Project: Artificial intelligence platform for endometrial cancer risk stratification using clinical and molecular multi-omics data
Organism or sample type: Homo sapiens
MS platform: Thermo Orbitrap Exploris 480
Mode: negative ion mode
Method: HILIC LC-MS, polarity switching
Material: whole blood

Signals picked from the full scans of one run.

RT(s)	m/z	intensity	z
63	335.222	5.7e5	-
63	141.924	5.7e5	-
63	214.018	5.0e5	-
64	282.171	8.3e5	-
64	199.134	5.0e5	-
65	111.020	5.7e6	-
65	181.098	4.8e5	-
65	333.207	4.4e5	-
66	141.092	2.7e6	-
66	166.994	1.9e6	-
66	262.070	6.8e5	-
67	399.185	4.6e6	-
67	467.315	3.4e6	-
67	272.231	6.3e5	-
67	195.066	5.8e5	-
68	281.124	1.3e6	-
68	483.289	1.1e6	1
68	427.216	6.5e6	-
68	117.929	4.1e6	-
68	151.051	3.5e6	-
68	170.997	1.6e6	-
68	125.036	8.2e5	-
68	134.895	5.1e5	-
69	141.017	2.6e6	-
69	357.101	1.8e6	-
69	270.207	1.4e6	-
69	216.985	1.4e6	-
69	468.318	1.3e6	-
69	138.003	1.2e6	-
69	118.927	1.1e6	-
69	463.377	6.8e5	-
69	139.040	5.9e5	-
69	80.965	3.6e6	-
69	112.023	1.9e6	-
69	192.049	9.9e5	-
69	116.080	7.8e5	-
69	183.066	6.6e5	-
69	439.379	6.5e5	-
69	512.404	6.0e5	-
69	451.216	4.6e5	-
